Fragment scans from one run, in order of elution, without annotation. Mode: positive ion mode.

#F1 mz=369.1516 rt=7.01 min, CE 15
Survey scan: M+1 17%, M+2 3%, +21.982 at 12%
> mass=105.0710, height=64
> mass=113.9749, height=61
> mass=117.0705, height=55
> mass=123.0421, height=61
> mass=135.1179, height=93
> mass=139.0400, height=55
> mass=145.1048, height=100
> mass=157.0990, height=79
> mass=159.0799, height=57
> mass=166.0803, height=72
> mass=188.0119, height=64
> mass=193.9965, height=61
> mass=197.1315, height=61
> mass=223.1487, height=93
> mass=240.0522, height=89
> mass=245.1545, height=55
> mass=246.1073, height=61
> mass=255.1530, height=55
> mass=281.1911, height=66
> mass=297.2242, height=55
> mass=324.2634, height=66
> mass=326.2165, height=71

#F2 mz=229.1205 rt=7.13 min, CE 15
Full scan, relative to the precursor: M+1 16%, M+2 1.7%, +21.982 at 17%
> mass=103.1174, height=63
> mass=105.8687, height=52
> mass=106.9077, height=62
> mass=115.0560, height=56
> mass=130.0781, height=43
> mass=132.0601, height=49
> mass=134.1047, height=44
> mass=135.0471, height=52
> mass=141.1431, height=75
> mass=144.0468, height=100
> mass=163.0249, height=81
> mass=173.8249, height=52
> mass=175.8869, height=46
> mass=176.1746, height=49
> mass=177.9626, height=53
> mass=182.2034, height=58
> mass=192.0984, height=53
> mass=195.8583, height=56
> mass=197.1835, height=48
> mass=202.8707, height=64
> mass=205.8545, height=42
> mass=206.1814, height=51

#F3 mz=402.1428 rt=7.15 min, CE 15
> mass=105.0699, height=4
> mass=119.0870, height=6
> mass=157.0340, height=6
> mass=161.1331, height=23
> mass=162.1371, height=10
> mass=181.0108, height=4
> mass=197.0634, height=3
> mass=199.0212, height=7
> mass=199.0803, height=8
> mass=201.0956, height=8
> mass=229.1205, height=100
> mass=230.1239, height=5
> mass=245.0847, height=11
> mass=395.1514, height=14

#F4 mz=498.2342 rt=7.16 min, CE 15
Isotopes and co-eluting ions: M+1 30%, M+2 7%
> mass=114.0710, height=10
> mass=124.9543, height=20
> mass=156.0706, height=10
> mass=161.1322, height=28
> mass=163.0518, height=16
> mass=176.0134, height=20
> mass=180.1062, height=10
> mass=229.1599, height=11
> mass=237.1051, height=14
> mass=238.0967, height=10
> mass=253.1958, height=9
> mass=274.9718, height=10
> mass=280.1103, height=10
> mass=298.1140, height=100
> mass=299.1224, height=12
> mass=303.0722, height=11
> mass=321.0794, height=10
> mass=321.9279, height=12
> mass=373.1466, height=31
> mass=374.7736, height=13
> mass=451.2570, height=14
> mass=459.1959, height=12

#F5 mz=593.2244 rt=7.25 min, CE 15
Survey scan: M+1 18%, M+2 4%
> mass=130.0880, height=11
> mass=161.1316, height=37
> mass=184.2113, height=12
> mass=193.8093, height=11
> mass=199.0234, height=14
> mass=252.8456, height=77
> mass=253.1966, height=11
> mass=257.0925, height=14
> mass=267.1518, height=12
> mass=281.8846, height=13
> mass=285.2558, height=14
> mass=356.1328, height=27
> mass=383.3282, height=28
> mass=383.3339, height=11
> mass=393.1357, height=12
> mass=415.2797, height=19
> mass=416.2849, height=100
> mass=417.2929, height=17
> mass=490.2588, height=11
> mass=493.1944, height=11
> mass=551.2386, height=12
> mass=574.1843, height=16

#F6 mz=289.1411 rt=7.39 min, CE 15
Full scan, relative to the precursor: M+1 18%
> mass=105.0698, height=100
> mass=106.0674, height=58
> mass=115.0521, height=44
> mass=119.0852, height=42
> mass=131.0507, height=82
> mass=133.1012, height=76
> mass=135.1210, height=76
> mass=141.0683, height=42
> mass=153.0180, height=57
> mass=154.0226, height=73
> mass=155.0686, height=62
> mass=162.1004, height=49
> mass=165.0660, height=56
> mass=165.0741, height=60
> mass=167.0338, height=96
> mass=177.0613, height=71
> mass=202.1394, height=69
> mass=203.0337, height=53
> mass=209.0812, height=62
> mass=225.1301, height=44
> mass=243.1346, height=58
> mass=254.0633, height=51

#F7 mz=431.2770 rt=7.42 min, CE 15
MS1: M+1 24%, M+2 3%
> mass=105.0725, height=1
> mass=147.0802, height=1
> mass=161.1347, height=1
> mass=203.1761, height=1
> mass=214.1746, height=1
> mass=249.0355, height=2
> mass=261.7285, height=1
> mass=277.0222, height=1
> mass=282.1725, height=1
> mass=309.1227, height=1
> mass=325.3666, height=1
> mass=339.1335, height=1
> mass=352.2582, height=3
> mass=357.1335, height=1
> mass=366.3177, height=1
> mass=372.1102, height=3
> mass=392.1079, height=1
> mass=393.1180, height=2
> mass=394.2074, height=2
> mass=399.2615, height=2
> mass=427.7623, height=1
> mass=431.2776, height=100

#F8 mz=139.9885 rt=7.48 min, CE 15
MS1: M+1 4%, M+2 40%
> mass=100.9580, height=100
> mass=105.0928, height=65
> mass=115.0537, height=54
> mass=137.3406, height=65

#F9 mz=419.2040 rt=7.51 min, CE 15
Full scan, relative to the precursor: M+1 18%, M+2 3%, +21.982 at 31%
> mass=120.0918, height=41
> mass=133.9817, height=29
> mass=147.1173, height=29
> mass=158.0824, height=41
> mass=183.0932, height=24
> mass=184.1127, height=27
> mass=187.0771, height=28
> mass=190.1717, height=30
> mass=218.0763, height=48
> mass=228.1811, height=24
> mass=230.1136, height=28
> mass=246.1313, height=31
> mass=254.0981, height=36
> mass=276.1570, height=39
> mass=305.8328, height=45
> mass=312.1299, height=55
> mass=318.1634, height=31
> mass=319.1714, height=31
> mass=354.1914, height=36
> mass=377.1299, height=48
> mass=386.9508, height=27
> mass=419.2035, height=100

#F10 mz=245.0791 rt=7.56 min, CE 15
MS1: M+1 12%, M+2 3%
> mass=119.0582, height=32
> mass=119.0872, height=100
> mass=131.0883, height=43
> mass=141.0730, height=41
> mass=147.0828, height=29
> mass=148.9921, height=44
> mass=152.0324, height=36
> mass=152.9034, height=24
> mass=164.0826, height=35
> mass=175.0400, height=35
> mass=188.1531, height=30
> mass=192.1066, height=29
> mass=198.1349, height=57
> mass=225.8240, height=35

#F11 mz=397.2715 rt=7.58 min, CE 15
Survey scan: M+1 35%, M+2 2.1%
> mass=111.9971, height=100
> mass=155.9093, height=21
> mass=180.1544, height=21
> mass=181.0807, height=22
> mass=188.0589, height=34
> mass=195.0623, height=30
> mass=205.1590, height=37
> mass=236.7786, height=45
> mass=243.2070, height=22
> mass=254.8374, height=36
> mass=260.8197, height=29
> mass=265.1930, height=29
> mass=270.8615, height=37
> mass=281.1734, height=24
> mass=282.1508, height=43
> mass=291.1263, height=45
> mass=309.1954, height=25
> mass=311.1556, height=22
> mass=319.0425, height=47
> mass=339.1817, height=49
> mass=381.2952, height=41
> mass=383.4439, height=24

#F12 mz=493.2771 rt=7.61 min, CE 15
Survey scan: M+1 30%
> mass=161.0806, height=5
> mass=301.1217, height=3
> mass=306.7205, height=3
> mass=306.8565, height=3
> mass=319.2574, height=4
> mass=323.0367, height=3
> mass=382.0885, height=3
> mass=391.1772, height=7
> mass=414.4077, height=4
> mass=417.2634, height=4
> mass=418.2554, height=3
> mass=419.2016, height=3
> mass=425.1491, height=3
> mass=431.1137, height=3
> mass=437.2690, height=3
> mass=453.1312, height=3
> mass=475.2641, height=25
> mass=475.2731, height=10
> mass=476.2706, height=6
> mass=484.7806, height=6
> mass=487.9483, height=4
> mass=493.2769, height=100

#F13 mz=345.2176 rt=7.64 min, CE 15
> mass=107.0872, height=5
> mass=117.0663, height=9
> mass=129.0691, height=5
> mass=152.0003, height=10
> mass=156.0423, height=9
> mass=161.1332, height=16
> mass=162.9829, height=6
> mass=178.0317, height=6
> mass=183.0088, height=9
> mass=187.0692, height=10
> mass=191.0745, height=9
> mass=217.0893, height=7
> mass=242.1938, height=14
> mass=258.0558, height=6
> mass=263.0950, height=22
> mass=265.1514, height=5
> mass=265.3084, height=6
> mass=271.2594, height=5
> mass=283.2037, height=15
> mass=285.1956, height=5
> mass=323.3500, height=100
> mass=332.0470, height=6

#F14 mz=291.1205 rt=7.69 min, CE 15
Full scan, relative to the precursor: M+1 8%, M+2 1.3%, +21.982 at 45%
> mass=105.0708, height=96
> mass=126.1301, height=28
> mass=147.1198, height=44
> mass=147.1517, height=46
> mass=151.0586, height=52
> mass=152.8505, height=46
> mass=159.0816, height=30
> mass=165.0688, height=44
> mass=166.0484, height=54
> mass=166.9988, height=30
> mass=171.1031, height=100
> mass=189.0164, height=32
> mass=202.0770, height=38
> mass=207.0791, height=46
> mass=229.1268, height=90
> mass=235.1907, height=52
> mass=237.9147, height=30
> mass=250.1228, height=28
> mass=250.1377, height=52
> mass=252.0960, height=62
> mass=255.1739, height=78

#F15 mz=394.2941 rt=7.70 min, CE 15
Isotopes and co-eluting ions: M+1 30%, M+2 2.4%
> mass=144.1055, height=33
> mass=146.8799, height=54
> mass=156.8891, height=40
> mass=172.0991, height=85
> mass=191.1057, height=100
> mass=201.9784, height=46
> mass=202.1027, height=85
> mass=228.0825, height=50
> mass=228.0991, height=77
> mass=235.1907, height=73
> mass=235.2076, height=38
> mass=246.8963, height=54
> mass=248.8086, height=33
> mass=282.3327, height=46
> mass=302.8972, height=33
> mass=312.0974, height=56
> mass=335.1820, height=40
> mass=351.7512, height=40
> mass=353.1143, height=100
> mass=357.2016, height=44
> mass=369.2094, height=48
> mass=382.2107, height=71

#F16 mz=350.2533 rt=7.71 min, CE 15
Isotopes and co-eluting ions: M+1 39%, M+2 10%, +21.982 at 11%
> mass=108.0518, height=37
> mass=115.0946, height=100
> mass=131.0876, height=56
> mass=157.1054, height=60
> mass=160.1055, height=72
> mass=174.0986, height=58
> mass=189.1145, height=63
> mass=207.1169, height=58
> mass=212.1116, height=65
> mass=223.0344, height=42
> mass=230.1950, height=58
> mass=240.1898, height=95
> mass=248.0170, height=37
> mass=248.1294, height=40
> mass=249.0367, height=53
> mass=272.0133, height=35
> mass=279.1591, height=72
> mass=287.0614, height=60
> mass=313.2097, height=35
> mass=314.1529, height=49

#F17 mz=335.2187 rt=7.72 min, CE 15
> mass=115.0578, height=36
> mass=136.0407, height=39
> mass=199.0450, height=31
> mass=204.1631, height=33
> mass=217.1076, height=100
> mass=268.0706, height=90
> mass=275.1580, height=45
> mass=277.1602, height=63
> mass=302.1654, height=49
> mass=302.3554, height=53

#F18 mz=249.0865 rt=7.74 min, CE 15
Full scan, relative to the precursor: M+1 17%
> mass=102.9661, height=30
> mass=106.0688, height=32
> mass=116.0493, height=41
> mass=117.0687, height=33
> mass=119.0347, height=62
> mass=122.0607, height=40
> mass=123.9772, height=72
> mass=132.0822, height=100
> mass=132.9061, height=61
> mass=135.0614, height=38
> mass=143.0102, height=34
> mass=145.1599, height=50
> mass=148.8480, height=32
> mass=149.9067, height=57
> mass=153.0555, height=33
> mass=162.1308, height=39
> mass=205.1150, height=30
> mass=218.8437, height=56
> mass=228.9019, height=35
> mass=245.8329, height=30
> mass=246.2140, height=43
> mass=249.0845, height=43

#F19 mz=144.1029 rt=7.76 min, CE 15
> mass=117.0698, height=61
> mass=128.0643, height=42
> mass=132.0819, height=58
> mass=144.1000, height=100

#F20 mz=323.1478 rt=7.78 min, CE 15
> mass=139.0564, height=23
> mass=159.0950, height=68
> mass=172.8696, height=24
> mass=195.0428, height=23
> mass=195.1126, height=27
> mass=197.0669, height=29
> mass=197.1373, height=42
> mass=199.0290, height=23
> mass=206.0567, height=24
> mass=251.1212, height=24
> mass=261.1841, height=35
> mass=267.1379, height=29
> mass=271.2000, height=26
> mass=279.2125, height=36
> mass=285.1199, height=23
> mass=323.1468, height=100

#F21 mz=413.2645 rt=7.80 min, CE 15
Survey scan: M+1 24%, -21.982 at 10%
> mass=115.0438, height=38
> mass=117.0464, height=39
> mass=117.0580, height=100
> mass=158.9000, height=39
> mass=185.0479, height=34
> mass=193.1621, height=48
> mass=221.8982, height=52
> mass=302.1148, height=40
> mass=311.8072, height=48
> mass=317.0384, height=53
> mass=323.8146, height=51
> mass=334.2008, height=51
> mass=358.7266, height=68
> mass=360.3727, height=35
> mass=385.1938, height=35
> mass=399.1339, height=78
> mass=401.9016, height=44
> mass=409.8302, height=44
> mass=410.7728, height=47
> mass=410.8365, height=42
> mass=411.4577, height=50
> mass=413.2622, height=83

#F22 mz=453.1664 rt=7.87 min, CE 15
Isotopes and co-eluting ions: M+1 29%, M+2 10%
> mass=111.0606, height=21
> mass=117.1266, height=18
> mass=156.0275, height=20
> mass=199.1829, height=16
> mass=219.9057, height=25
> mass=228.7635, height=21
> mass=279.9691, height=33
> mass=285.0199, height=20
> mass=296.2906, height=22
> mass=310.2325, height=20
> mass=316.1368, height=26
> mass=331.6906, height=26
> mass=354.1555, height=21
> mass=377.0763, height=17
> mass=392.9272, height=21
> mass=404.9424, height=22
> mass=409.8327, height=19
> mass=410.3238, height=33
> mass=433.8969, height=19
> mass=443.4719, height=19
> mass=445.7132, height=17
> mass=453.1709, height=100

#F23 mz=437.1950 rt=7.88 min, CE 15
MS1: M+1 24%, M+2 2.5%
> mass=109.9856, height=2
> mass=142.9507, height=2
> mass=157.1055, height=3
> mass=166.8820, height=2
> mass=169.0119, height=2
> mass=174.1866, height=3
> mass=189.1321, height=2
> mass=206.0866, height=2
> mass=213.9960, height=3
> mass=222.8073, height=2
> mass=300.9968, height=2
> mass=303.1114, height=2
> mass=308.9194, height=2
> mass=345.1811, height=3
> mass=363.0316, height=3
> mass=365.3979, height=3
> mass=369.1673, height=2
> mass=410.4391, height=2
> mass=411.9105, height=3
> mass=425.7577, height=2
> mass=429.4954, height=2
> mass=437.1927, height=100

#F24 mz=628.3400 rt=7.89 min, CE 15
> mass=235.1302, height=5
> mass=258.8675, height=5
> mass=277.1970, height=5
> mass=327.1651, height=5
> mass=344.8504, height=4
> mass=347.1698, height=4
> mass=349.7353, height=4
> mass=366.8184, height=5
> mass=385.1697, height=10
> mass=400.7296, height=4
> mass=409.3151, height=5
> mass=434.9120, height=4
> mass=481.1862, height=9
> mass=506.4968, height=5
> mass=523.0779, height=5
> mass=525.5604, height=7
> mass=542.6838, height=14
> mass=559.2286, height=8
> mass=586.7318, height=12
> mass=595.0656, height=5
> mass=617.2463, height=5
> mass=628.3380, height=100

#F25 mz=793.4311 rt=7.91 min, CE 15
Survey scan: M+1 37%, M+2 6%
> mass=203.0078, height=5
> mass=259.8258, height=4
> mass=316.9705, height=5
> mass=419.2170, height=3
> mass=439.8704, height=3
> mass=466.7300, height=5
> mass=479.2477, height=3
> mass=484.7680, height=3
> mass=541.0847, height=3
> mass=587.7022, height=3
> mass=596.7266, height=3
> mass=617.3833, height=3
> mass=636.9154, height=3
> mass=648.6979, height=5
> mass=653.3243, height=5
> mass=675.7662, height=3
> mass=695.2587, height=3
> mass=740.6860, height=3
> mass=751.6768, height=3
> mass=764.8425, height=3
> mass=776.6945, height=3
> mass=793.4306, height=100

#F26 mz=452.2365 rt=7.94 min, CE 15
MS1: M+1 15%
> mass=125.9292, height=18
> mass=171.9385, height=20
> mass=175.9840, height=24
> mass=184.8874, height=20
> mass=196.9731, height=37
> mass=266.8661, height=14
> mass=271.1459, height=15
> mass=272.0826, height=17
> mass=287.0826, height=22
> mass=295.1287, height=16
> mass=326.9788, height=20
> mass=345.2945, height=16
> mass=347.3529, height=14
> mass=358.2460, height=15
> mass=358.9636, height=24
> mass=413.2600, height=19
> mass=422.9255, height=18
> mass=427.7791, height=22
> mass=435.3590, height=22
> mass=436.0698, height=21
> mass=448.9377, height=15
> mass=452.2370, height=100

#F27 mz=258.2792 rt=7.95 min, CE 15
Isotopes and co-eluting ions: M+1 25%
> mass=105.0692, height=34
> mass=107.0596, height=51
> mass=121.1017, height=100
> mass=147.1209, height=37
> mass=179.0176, height=46
> mass=189.0743, height=44
> mass=216.0528, height=49
> mass=240.2719, height=46
> mass=242.0883, height=41
> mass=246.1139, height=54
> mass=258.2757, height=54

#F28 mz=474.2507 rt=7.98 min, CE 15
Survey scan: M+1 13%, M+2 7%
> mass=150.1355, height=43
> mass=227.1594, height=47
> mass=236.0813, height=100
> mass=241.1777, height=38
> mass=262.8306, height=96
> mass=265.9674, height=40
> mass=317.8126, height=32
> mass=344.8144, height=47
> mass=351.1821, height=30
> mass=353.1124, height=40
> mass=377.2348, height=83

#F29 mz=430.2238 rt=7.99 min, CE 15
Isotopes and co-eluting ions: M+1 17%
> mass=119.0873, height=47
> mass=133.0648, height=25
> mass=145.1015, height=68
> mass=160.0814, height=27
> mass=170.0609, height=32
> mass=224.9981, height=100
> mass=249.0669, height=43
> mass=282.0981, height=52
> mass=303.1560, height=23
> mass=308.1013, height=42
> mass=346.8439, height=30
> mass=413.0665, height=27
> mass=415.2437, height=67

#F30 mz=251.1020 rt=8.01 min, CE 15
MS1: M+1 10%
> mass=103.8664, height=7
> mass=106.9694, height=13
> mass=107.0398, height=10
> mass=107.8626, height=8
> mass=112.9414, height=7
> mass=121.1323, height=8
> mass=122.1433, height=9
> mass=124.1339, height=8
> mass=128.0417, height=6
> mass=133.9311, height=7
> mass=135.1712, height=11
> mass=150.1171, height=13
> mass=156.9755, height=7
> mass=167.0684, height=7
> mass=187.1498, height=9
> mass=195.0714, height=7
> mass=206.0250, height=8
> mass=216.8246, height=7
> mass=223.1195, height=10
> mass=224.9069, height=7
> mass=227.1089, height=14
> mass=251.1019, height=100

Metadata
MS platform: Waters SYNAPT G2-S
